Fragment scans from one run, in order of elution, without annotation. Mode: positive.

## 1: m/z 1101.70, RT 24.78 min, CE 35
339.23;5%|372.21;3%|391.22;4%|485.20;14%
486.26;9%|504.24;7%|607.32;12%|632.23;4%
647.33;25%|665.21;100%|745.48;3%|834.30;4%
891.40;5%|892.43;4%|970.44;4%|988.41;5%
1043.50;12%|1083.49;23%

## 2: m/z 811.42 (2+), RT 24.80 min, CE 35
666.11;25%|680.05;71%|680.97;12%|722.63;20%
723.42;5%|728.04;6%|736.63;100%|737.44;17%
787.77;7%|788.48;14%|793.19;7%|1065.41;8%
1066.42;8%|1164.41;20%|1165.44;16%|1166.53;5%
1221.46;10%|1222.51;9%

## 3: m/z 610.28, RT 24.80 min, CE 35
174.17;4%|195.13;19%|224.16;3%|236.16;10%
336.21;3%|365.23;14%|366.29;6%|368.14;11%
397.21;96%|398.23;27%|434.20;3%|436.07;13%
437.20;3%|448.20;100%|449.20;24%|577.21;21%
578.26;9%|592.25;3%

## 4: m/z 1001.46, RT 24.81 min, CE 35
620.25;41%|649.47;14%|676.46;46%|684.84;58%
697.06;16%|704.79;23%|733.38;21%|785.87;75%
803.45;15%|804.35;16%|831.08;49%|878.28;24%
894.91;33%|923.49;23%|965.77;40%|974.03;100%
975.91;47%|981.33;17%

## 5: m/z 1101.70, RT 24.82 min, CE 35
339.21;5%|391.29;3%|485.24;18%|486.23;9%
504.25;4%|514.30;3%|536.33;3%|598.32;3%
607.17;8%|632.33;4%|647.35;26%|665.25;100%
745.43;4%|891.14;5%|892.17;7%|988.38;3%
1043.23;15%|1083.54;22%

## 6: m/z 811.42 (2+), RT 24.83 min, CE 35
666.10;24%|667.06;6%|671.52;5%|680.04;70%
680.94;17%|722.57;16%|736.58;100%|737.40;23%
788.03;18%|793.56;8%|994.45;5%|1065.35;9%
1066.43;7%|1164.45;18%|1165.42;19%|1166.43;6%
1221.45;9%|1222.45;10%

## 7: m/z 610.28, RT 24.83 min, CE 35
174.07;4%|195.06;20%|224.23;3%|236.16;10%
348.25;3%|365.15;14%|366.15;4%|368.19;11%
369.23;3%|397.21;100%|398.21;24%|436.11;13%
437.18;3%|448.20;100%|449.24;23%|577.20;23%
578.29;8%|592.17;3%

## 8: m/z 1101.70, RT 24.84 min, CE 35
339.15;4%|391.28;4%|485.23;17%|486.22;7%
504.21;5%|607.19;12%|619.32;3%|632.31;3%
647.31;26%|665.31;100%|745.31;5%|834.23;3%
891.30;5%|892.30;5%|970.40;6%|988.44;5%
1043.32;15%|1083.48;23%

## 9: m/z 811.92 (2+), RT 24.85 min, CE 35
666.19;13%|666.96;18%|680.17;38%|680.93;53%
723.12;22%|728.67;7%|736.39;16%|737.16;100%
737.93;18%|788.94;18%|793.78;8%|1066.35;9%
1067.39;6%|1164.41;7%|1165.48;16%|1166.45;20%
1222.52;9%|1223.49;11%

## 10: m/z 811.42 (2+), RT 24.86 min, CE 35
666.07;33%|680.04;99%|680.93;19%|722.34;13%
723.01;19%|727.65;13%|736.25;73%|736.96;100%
787.77;15%|788.53;16%|793.55;12%|994.37;6%
1065.38;14%|1066.37;8%|1164.42;29%|1165.41;20%
1221.50;17%|1222.46;14%

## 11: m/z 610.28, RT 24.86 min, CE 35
174.12;3%|195.12;18%|224.22;3%|236.18;11%
365.23;15%|366.20;5%|368.12;11%|369.28;3%
397.16;100%|398.21;25%|434.31;4%|436.15;14%
437.13;3%|448.14;100%|449.16;21%|577.22;24%
578.28;11%|591.27;3%

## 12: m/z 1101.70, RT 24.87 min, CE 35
339.23;6%|372.23;3%|391.31;5%|485.23;17%
486.26;9%|504.35;4%|536.24;3%|607.24;10%
632.18;3%|647.22;24%|665.20;100%|859.22;3%
891.31;4%|892.32;4%|970.39;3%|988.65;3%
1043.50;15%|1083.58;25%

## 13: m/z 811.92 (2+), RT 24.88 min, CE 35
666.43;28%|680.19;59%|680.96;31%|722.79;14%
723.55;10%|728.15;9%|736.42;22%|737.07;100%
737.93;10%|788.55;19%|793.63;11%|1065.45;6%
1066.42;9%|1164.60;10%|1165.50;22%|1166.49;9%
1222.46;12%|1223.50;6%

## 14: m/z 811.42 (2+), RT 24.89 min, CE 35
666.05;21%|666.88;4%|680.08;63%|680.94;10%
722.71;15%|727.68;7%|736.58;100%|737.41;14%
788.06;14%|788.92;4%|793.53;6%|994.40;4%
1065.39;8%|1066.33;6%|1164.47;17%|1165.40;14%
1221.47;9%|1222.47;9%

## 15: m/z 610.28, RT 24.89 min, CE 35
174.21;3%|192.12;2%|195.09;17%|224.13;4%
236.19;10%|336.15;3%|365.24;14%|366.22;4%
368.09;10%|397.23;90%|398.30;24%|434.21;3%
436.07;13%|448.18;100%|449.25;22%|577.23;22%
578.22;9%|592.27;4%

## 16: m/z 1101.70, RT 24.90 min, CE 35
339.25;4%|372.26;3%|391.38;4%|485.23;14%
486.17;7%|504.23;4%|535.32;3%|536.23;3%
607.18;11%|632.29;4%|647.24;22%|665.18;100%
891.33;3%|892.27;3%|970.27;4%|988.04;5%
1043.27;21%|1083.57;24%

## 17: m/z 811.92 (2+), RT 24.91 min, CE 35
666.24;24%|667.00;14%|680.13;45%|680.93;66%
723.07;24%|728.08;8%|736.69;59%|737.43;100%
788.68;20%|793.65;8%|794.43;9%|1066.48;9%
1067.47;7%|1164.41;9%|1165.44;22%|1166.46;19%
1222.58;12%|1223.53;9%

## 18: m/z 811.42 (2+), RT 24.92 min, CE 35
666.06;23%|679.71;31%|680.43;42%|722.59;15%
728.10;4%|736.55;100%|737.56;17%|787.71;9%
788.66;10%|793.08;6%|994.34;4%|1065.35;8%
1066.44;6%|1164.51;21%|1165.46;15%|1166.48;4%
1221.44;12%|1222.43;8%

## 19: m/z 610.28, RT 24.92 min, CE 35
174.12;4%|195.18;17%|224.14;3%|236.28;10%
365.20;14%|366.22;5%|368.18;11%|397.20;100%
398.26;28%|434.23;3%|436.14;11%|437.17;3%
448.21;98%|449.21;23%|577.22;26%|578.20;10%
591.17;2%|592.25;3%

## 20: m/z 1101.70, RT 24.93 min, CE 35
339.38;5%|391.05;2%|485.29;16%|486.29;8%
504.11;4%|514.23;3%|598.43;4%|607.24;6%
619.44;3%|632.34;4%|647.25;24%|665.29;100%
891.26;4%|892.19;5%|970.40;3%|988.32;5%
1043.43;10%|1083.49;27%

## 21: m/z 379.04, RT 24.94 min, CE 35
309.98;100%|310.95;92%

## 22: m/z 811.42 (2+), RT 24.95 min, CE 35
666.04;34%|680.00;100%|680.92;19%|722.58;27%
727.63;7%|736.28;82%|737.00;93%|788.02;24%
793.11;11%|793.80;8%|994.36;7%|1065.38;12%
1066.43;9%|1164.42;32%|1165.44;20%|1166.45;7%
1221.34;15%|1222.39;12%

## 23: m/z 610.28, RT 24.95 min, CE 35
174.13;4%|195.08;18%|224.22;3%|236.12;9%
336.20;3%|365.27;14%|366.27;6%|368.21;11%
397.20;99%|398.25;25%|434.22;3%|436.09;14%
448.17;100%|449.20;24%|577.24;25%|578.26;9%
591.22;2%|592.16;4%

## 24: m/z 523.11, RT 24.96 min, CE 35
347.06;100%

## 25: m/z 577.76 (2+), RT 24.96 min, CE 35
186.06;9%|250.31;20%|251.40;10%|286.29;10%
363.06;11%|365.26;33%|377.59;9%|514.23;8%
519.74;8%|520.80;22%|531.53;18%|548.28;32%
549.21;100%|569.23;24%|611.82;8%|656.99;15%
830.85;14%|831.48;10%

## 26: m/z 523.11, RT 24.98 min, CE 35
347.09;100%

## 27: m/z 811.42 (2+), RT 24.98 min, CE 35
666.06;19%|666.87;5%|679.73;25%|680.45;46%
722.33;6%|723.04;15%|736.59;100%|737.55;15%
788.15;17%|788.96;4%|793.56;7%|1065.42;8%
1066.40;7%|1164.53;16%|1165.47;15%|1166.51;5%
1221.46;8%|1222.53;8%

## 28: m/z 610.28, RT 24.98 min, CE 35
174.19;4%|195.12;18%|224.16;3%|236.13;9%
348.19;2%|365.24;17%|366.23;5%|368.20;12%
397.24;100%|398.20;26%|434.23;3%|436.10;15%
437.10;2%|448.15;99%|449.21;24%|577.23;25%
578.22;10%|592.16;4%

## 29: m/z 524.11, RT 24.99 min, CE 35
347.09;79%|348.10;100%

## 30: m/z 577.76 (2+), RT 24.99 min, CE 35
181.54;12%|186.23;15%|195.18;20%|226.29;13%
250.34;16%|286.27;24%|297.33;17%|365.31;48%
416.28;26%|448.23;16%|487.58;14%|490.26;16%
512.79;41%|546.63;16%|548.39;88%|549.42;100%
696.94;47%|799.85;14%

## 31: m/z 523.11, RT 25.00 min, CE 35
347.09;100%

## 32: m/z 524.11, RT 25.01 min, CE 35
347.13;100%|348.11;79%

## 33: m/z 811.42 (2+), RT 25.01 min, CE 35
666.09;23%|680.05;64%|680.96;16%|722.41;9%
723.03;13%|727.71;5%|736.62;100%|737.44;19%
788.06;13%|793.11;6%|793.99;5%|994.38;5%
1065.36;8%|1066.39;6%|1164.43;17%|1165.45;18%
1221.45;7%|1222.52;10%

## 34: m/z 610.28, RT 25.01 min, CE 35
174.12;3%|195.06;16%|236.13;8%|336.20;3%
348.31;3%|365.19;17%|366.21;5%|368.16;10%
397.21;100%|398.25;24%|434.12;4%|436.07;13%
437.19;2%|448.20;95%|449.18;22%|577.20;22%
578.22;8%|592.31;3%

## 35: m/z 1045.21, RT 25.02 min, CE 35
855.40;100%

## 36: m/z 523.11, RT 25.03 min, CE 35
347.10;100%

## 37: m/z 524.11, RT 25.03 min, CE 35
347.14;100%|348.13;64%

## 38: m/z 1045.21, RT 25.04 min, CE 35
489.31;100%

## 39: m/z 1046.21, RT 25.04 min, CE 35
784.98;24%|790.27;83%|884.41;100%|1014.49;90%

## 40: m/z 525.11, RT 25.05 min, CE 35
347.13;60%|348.12;100%|349.12;74%

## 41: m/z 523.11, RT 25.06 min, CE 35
347.09;100%

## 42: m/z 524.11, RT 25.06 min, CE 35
347.09;100%|348.05;70%

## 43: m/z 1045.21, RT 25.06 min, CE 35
911.25;100%|1016.75;56%

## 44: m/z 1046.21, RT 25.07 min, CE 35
562.17;31%|650.28;30%|762.14;30%|876.06;100%
977.34;15%|1028.24;40%

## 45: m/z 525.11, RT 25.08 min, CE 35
347.15;57%|348.13;100%|349.11;61%

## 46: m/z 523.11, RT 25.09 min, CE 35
347.04;100%

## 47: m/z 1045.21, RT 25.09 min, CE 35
850.05;52%|916.46;100%

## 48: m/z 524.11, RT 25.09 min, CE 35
347.08;88%|348.10;100%

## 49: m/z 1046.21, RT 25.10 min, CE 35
667.13;71%|870.54;100%

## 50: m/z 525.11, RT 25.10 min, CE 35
347.10;56%|348.08;100%|349.08;62%

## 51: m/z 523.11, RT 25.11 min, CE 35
347.11;100%

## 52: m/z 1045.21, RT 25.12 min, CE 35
897.28;100%

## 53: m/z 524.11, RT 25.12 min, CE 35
347.07;100%|348.05;72%

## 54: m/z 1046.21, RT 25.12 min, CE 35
346.97;18%|369.09;26%|487.99;45%|546.06;31%
585.60;47%|678.12;17%|838.20;100%|964.38;31%
971.91;62%|1016.61;17%|1028.63;74%

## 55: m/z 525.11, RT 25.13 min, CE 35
347.15;63%|348.17;88%|349.13;100%

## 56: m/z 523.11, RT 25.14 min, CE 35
347.11;100%

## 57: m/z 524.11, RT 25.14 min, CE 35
347.14;100%|348.14;77%

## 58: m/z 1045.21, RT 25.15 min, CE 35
631.06;58%|948.55;100%

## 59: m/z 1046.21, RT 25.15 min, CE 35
484.79;39%|677.32;58%|835.24;75%|884.41;100%
1013.62;85%

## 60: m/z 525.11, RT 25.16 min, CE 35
347.14;64%|348.13;89%|349.12;100%

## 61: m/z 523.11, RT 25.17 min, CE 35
347.05;100%

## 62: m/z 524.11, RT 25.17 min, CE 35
347.09;90%|348.10;100%

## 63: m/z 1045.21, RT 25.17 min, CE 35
576.22;24%|670.16;34%|697.48;35%|861.06;100%
870.92;26%|1027.53;15%

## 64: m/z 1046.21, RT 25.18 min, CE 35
485.56;19%|550.17;52%|607.37;28%|847.60;15%
851.26;58%|856.32;30%|885.46;42%|914.38;28%
921.18;34%|932.44;88%|978.27;76%|980.55;100%
996.29;19%|1017.41;34%

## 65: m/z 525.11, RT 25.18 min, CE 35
347.08;67%|348.08;89%|349.11;100%

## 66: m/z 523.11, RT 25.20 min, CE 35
347.09;100%

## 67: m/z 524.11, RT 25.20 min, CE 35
347.16;93%|348.12;100%

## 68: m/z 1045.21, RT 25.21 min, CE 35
351.46;25%|524.22;24%|767.24;100%|869.22;30%
892.30;54%

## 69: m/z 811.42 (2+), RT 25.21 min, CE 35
666.12;22%|680.06;81%|680.98;13%|722.60;20%
727.68;8%|736.53;100%|737.41;25%|788.08;17%
792.85;5%|793.61;8%|994.31;6%|1065.45;8%
1066.47;6%|1164.45;22%|1165.51;14%|1166.48;5%
1221.45;11%|1222.52;9%

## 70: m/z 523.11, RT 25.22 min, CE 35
347.11;100%

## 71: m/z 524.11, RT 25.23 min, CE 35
347.07;86%|348.07;100%

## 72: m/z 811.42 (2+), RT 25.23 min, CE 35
666.09;22%|680.01;68%|680.99;14%|722.32;9%
723.10;15%|727.65;8%|736.58;100%|737.52;17%
788.08;15%|793.26;10%|994.37;6%|1065.34;8%
1066.48;6%|1164.47;20%|1165.52;14%|1166.48;5%
1221.48;10%|1222.58;9%

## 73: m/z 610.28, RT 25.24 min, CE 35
174.23;4%|195.10;17%|224.16;3%|236.15;7%
365.22;14%|366.30;4%|368.14;9%|397.15;93%
398.20;28%|434.17;3%|436.20;13%|437.16;3%
448.20;100%|449.17;25%|521.56;4%|577.22;21%
578.27;10%|592.16;2%

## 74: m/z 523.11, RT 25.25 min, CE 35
347.05;100%

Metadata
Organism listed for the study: Spinacia oleracea
Acquired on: LTQ-FT (Thermo Fisher Scientific)
Run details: tissue: leaf; organism: Spinacia oleracea; cultivar: Kurohaminstarland; treatment: UV cut film
